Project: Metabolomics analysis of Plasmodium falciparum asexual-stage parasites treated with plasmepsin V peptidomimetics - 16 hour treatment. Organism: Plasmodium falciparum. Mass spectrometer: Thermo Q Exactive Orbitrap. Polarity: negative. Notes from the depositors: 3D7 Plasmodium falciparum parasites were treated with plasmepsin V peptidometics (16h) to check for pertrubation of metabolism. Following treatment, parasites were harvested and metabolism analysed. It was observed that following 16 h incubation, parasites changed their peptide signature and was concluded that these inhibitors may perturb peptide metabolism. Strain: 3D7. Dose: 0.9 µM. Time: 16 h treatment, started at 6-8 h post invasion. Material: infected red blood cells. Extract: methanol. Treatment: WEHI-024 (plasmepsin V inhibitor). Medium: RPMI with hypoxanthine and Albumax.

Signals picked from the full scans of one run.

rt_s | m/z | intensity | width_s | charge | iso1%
880 | 371.007 | 7.7e4 | 6 | - | -
880 | 439.977 | 5.4e4 | 9 | - | -
881 | 211.002 | 2.7e5 | 13 | - | -
881 | 330.071 | 2.7e5 | 11 | - | -
881 | 314.989 | 7.5e4 | 5 | - | -
881 | 379.878 | 5.6e4 | 5 | - | -
881 | 379.956 | 5.4e4 | 10 | - | -
881 | 300.049 | 5.3e4 | 7 | - | -
881 | 304.044 | 5.3e4 | 8 | - | -
882 | 218.991 | 2.9e5 | 20 | - | -
882 | 405.982 | 1.2e5 | 11 | - | -
882 | 187.002 | 9.2e4 | 18 | - | -
882 | 322.839 | 8.2e4 | 16 | - | -
882 | 158.989 | 6.4e4 | 12 | - | -
882 | 536.826 | 6.0e4 | 14 | - | -
882 | 534.987 | 5.7e4 | 13 | - | -
882 | 140.960 | 5.6e4 | 9 | - | -
883 | 126.980 | 2.4e5 | 19 | - | -
883 | 368.027 | 1.9e5 | 10 | - | -
883 | 354.924 | 1.2e5 | 19 | - | -
883 | 85.029 | 1.1e5 | 22 | - | -
883 | 320.823 | 1.0e5 | 17 | - | -
883 | 366.109 | 1.0e5 | 15 | - | -
883 | 307.044 | 9.1e4 | 7 | - | -
883 | 193.035 | 8.1e4 | 13 | - | -
883 | 298.958 | 8.0e4 | 16 | - | -
884 | 131.035 | 3.2e5 | 44 | - | -
884 | 128.960 | 2.3e5 | 19 | - | -
884 | 375.010 | 1.3e5 | 14 | - | -
884 | 337.054 | 1.2e5 | 12 | - | -
884 | 141.968 | 1.2e5 | 20 | - | -
884 | 114.980 | 1.0e5 | 17 | - | -
884 | 199.001 | 1.0e5 | 16 | - | -
884 | 616.838 | 9.8e4 | 20 | - | -
884 | 272.089 | 9.4e4 | 15 | - | -
884 | 296.882 | 6.5e4 | 8 | - | -
884 | 114.936 | 6.1e4 | 28 | - | -
884 | 436.870 | 5.6e4 | 18 | - | -
885 | 279.012 | 3.1e5 | 18 | - | -
885 | 149.046 | 2.5e5 | 25 | - | -
